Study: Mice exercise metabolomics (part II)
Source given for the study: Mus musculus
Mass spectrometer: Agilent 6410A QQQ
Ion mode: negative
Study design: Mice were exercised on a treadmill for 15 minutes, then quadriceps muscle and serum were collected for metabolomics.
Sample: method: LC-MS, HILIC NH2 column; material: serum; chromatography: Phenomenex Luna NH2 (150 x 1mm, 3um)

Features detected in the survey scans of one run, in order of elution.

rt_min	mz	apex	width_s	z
16.14	329.048	8.9e2	7	-
16.14	1040.035	8.3e2	22	-
16.14	219.866	7.4e2	6	-
16.16	157.143	1.5e3	6	-
16.16	117.037	9.1e2	6	-
16.18	199.826	1.4e3	4	-
16.18	396.975	1.3e3	6	-
16.18	635.371	7.8e2	9	-
16.18	319.997	6.8e2	6	-
16.19	283.068	1.5e3	4	-
16.19	318.003	1.5e3	6	-
16.19	371.121	6.8e2	5	-
16.23	352.874	6.4e2	15	-
16.26	133.024	1.9e3	7	-
16.26	136.901	9.8e2	20	-
16.26	193.063	6.6e2	8	-
16.26	164.845	6.4e2	16	-
16.28	157.134	1.6e3	4	-
16.28	161.854	1.1e3	10	-
16.28	433.311	1.0e3	15	-
16.28	214.927	9.9e2	4	-
16.28	187.108	8.4e2	5	-
16.28	257.935	6.9e2	14	-
16.29	209.946	2.1e3	3	-
16.29	330.933	1.1e3	10	-
16.29	285.112	1.0e3	7	-
16.29	211.939	8.7e2	19	-
16.29	337.910	7.5e2	32	-
16.29	332.927	6.6e2	6	-
16.31	249.046	1.8e3	11	-
16.31	292.903	1.8e3	7	-
16.31	366.899	1.1e3	8	-
16.31	219.856	8.5e2	7	-
16.31	314.916	8.5e2	12	-
16.31	168.990	8.2e2	8	-
16.31	311.920	7.9e2	17	-
16.31	329.038	6.7e2	14	-
16.33	310.912	1.8e3	8	-
16.33	312.914	1.8e3	20	-
16.33	136.948	1.4e3	7	-
16.33	196.912	1.1e3	19	-
16.33	268.913	9.4e2	17	-
16.33	59.022	7.9e2	23	-
16.33	289.916	7.6e2	9	-
16.38	143.118	1.0e3	10	-
16.39	283.272	2.1e3	15	-
16.39	157.131	1.6e3	17	-
16.39	174.963	1.1e3	9	-
16.39	339.040	8.2e2	10	-
16.39	256.245	7.5e2	6	-
16.41	96.976	1.8e3	6	-
16.41	323.010	1.6e3	9	-
16.41	214.922	1.2e3	10	-
16.41	433.301	1.1e3	11	-
16.41	267.054	8.7e2	6	-
16.41	343.027	8.0e2	7	-
16.41	195.914	7.2e2	16	-
16.43	160.851	1.9e3	20	-
16.43	257.827	1.3e3	12	-
16.43	270.946	9.7e2	7	-
16.43	285.106	8.3e2	8	-
16.43	273.893	6.6e2	10	-
16.44	176.908	8.2e2	12	-
16.44	501.275	7.9e2	8	-
16.46	162.846	1.6e3	12	-
16.46	127.084	1.5e3	7	-
16.46	171.145	1.2e3	17	-
16.46	335.911	7.7e2	8	-
16.46	363.019	7.5e2	7	-
16.48	96.971	2.2e3	5	-
16.48	635.361	9.1e2	35	-
16.48	344.013	8.6e2	15	-
16.49	118.949	1.3e3	8	-
16.51	249.042	1.5e3	6	-
16.51	433.299	9.6e2	14	-
16.53	136.944	1.3e3	12	-
16.53	88.997	1.1e3	6	-
16.53	426.895	1.1e3	9	-
16.53	489.283	1.0e3	11	-
16.53	880.023	7.6e2	77	-
16.54	444.912	1.5e3	5	1
16.54	171.151	9.7e2	6	-
16.54	256.249	8.2e2	7	-
16.59	176.057	1.1e3	6	-
16.59	314.910	1.0e3	22	-
16.59	635.361	9.2e2	37	-
16.59	197.968	6.6e2	12	-
16.61	336.909	2.2e3	6	-
16.61	162.851	1.5e3	6	-
16.61	325.028	1.1e3	7	-
16.61	173.965	9.6e2	12	-
16.61	141.026	9.2e2	11	-
16.61	299.831	9.2e2	4	-
16.61	449.301	7.2e2	13	-
16.63	257.936	7.3e2	5	-
16.64	285.110	9.1e2	13	-
16.64	143.112	8.5e2	22	-
16.66	268.906	9.9e2	8	-
16.66	195.039	9.2e2	22	-
16.66	159.849	7.9e2	7	-
16.66	501.268	7.2e2	38	-
16.68	366.911	1.4e3	7	-
16.68	219.849	1.1e3	20	-
16.68	198.959	1.1e3	23	-
16.68	257.928	8.1e2	5	-
16.68	136.895	6.8e2	11	-
16.69	171.143	9.9e2	21	-
16.71	330.924	1.3e3	16	-
16.71	212.933	1.1e3	7	-
16.71	285.103	8.7e2	10	-
16.71	461.276	8.7e2	29	-
16.71	250.981	7.0e2	4	-
16.73	249.041	2.0e3	13	-
16.73	256.242	8.8e2	13	-
16.76	503.282	1.2e3	35	-
16.76	265.045	1.2e3	15	-
16.78	723.159	1.6e3	6	-
16.78	144.062	8.7e2	9	-
16.78	248.053	6.7e2	8	-
16.79	421.037	1.4e3	9	-
16.79	595.009	1.0e3	5	-
16.79	311.914	8.6e2	22	-
16.79	208.075	7.9e2	43	-
16.79	505.276	6.8e2	32	-
16.81	517.030	2.1e3	8	-
16.81	439.059	1.8e3	9	-
16.81	383.061	1.3e3	8	-
16.81	115.080	1.1e3	20	-
16.81	363.086	8.8e2	8	-
16.81	359.076	6.7e2	7	-
16.83	287.921	1.9e3	7	-
16.84	195.909	8.9e2	23	-
16.84	477.270	6.7e2	6	-
16.86	199.809	1.6e3	25	-
16.86	444.245	6.6e2	14	-
16.88	165.023	1.8e3	7	-
16.88	121.033	1.8e3	9	-
16.88	325.021	1.3e3	53	-
16.88	290.914	9.4e2	22	-
16.89	211.935	9.3e2	19	-
16.89	59.018	8.9e2	25	-
16.89	257.929	8.1e2	20	-
16.91	161.845	6.8e2	14	-
16.93	314.911	1.0e3	13	-
16.93	444.243	6.9e2	17	-
16.94	209.939	2.1e3	25	-
16.94	297.827	1.2e3	18	-
16.94	173.963	1.1e3	26	-
16.94	177.045	7.2e2	18	-
16.96	136.940	1.6e3	24	-
16.96	330.920	1.3e3	29	-
16.96	268.906	1.2e3	29	-
16.96	289.913	1.1e3	15	-
16.96	235.185	7.9e2	44	-
16.96	339.035	7.3e2	15	-
16.98	283.268	2.2e3	58	-
16.98	155.953	7.3e2	11	-
16.99	310.906	1.8e3	17	-
16.99	212.937	8.0e2	23	-
17.01	112.941	1.7e3	10	-
17.01	196.909	1.1e3	12	-
17.01	270.898	8.5e2	6	-
17.01	477.271	7.0e2	9	-
17.01	250.982	6.9e2	19	-
17.01	332.921	6.6e2	45	-
17.03	461.275	9.3e2	17	-
17.03	274.886	7.4e2	31	-
17.04	366.893	1.6e3	11	-
17.06	162.842	2.0e3	58	-
17.06	489.282	1.4e3	34	-
17.06	193.058	8.7e2	31	-
17.08	176.050	1.0e3	36	-
17.08	449.294	7.8e2	49	-
17.09	982.997	1.5e3	238	1
17.11	487.286	2.0e3	58	-
17.11	255.826	1.6e3	57	-
17.11	171.141	6.7e2	8	-
17.13	257.826	1.5e3	11	-
17.13	272.892	1.4e3	10	-
17.13	252.930	1.2e3	9	-
17.13	141.023	7.7e2	9	-
17.13	156.941	7.6e2	7	-
17.13	164.844	6.4e2	8	-
17.16	252.926	1.3e3	12	-
17.18	143.112	1.0e3	18	-
17.19	199.810	1.6e3	24	-
17.19	314.907	9.7e2	22	-
17.19	116.963	6.9e2	15	-
17.23	310.906	1.7e3	10	-
17.23	170.838	7.2e2	25	-
17.23	332.915	6.5e2	11	-
17.24	261.059	9.5e2	11	-
17.24	198.960	8.1e2	8	-
17.24	339.039	6.7e2	18	-
17.26	343.999	1.3e3	17	-
17.26	115.079	8.0e2	40	-
17.26	174.064	7.1e2	38	-
17.28	160.845	1.9e3	39	-
17.28	209.937	1.8e3	9	-
17.28	501.266	7.3e2	22	-
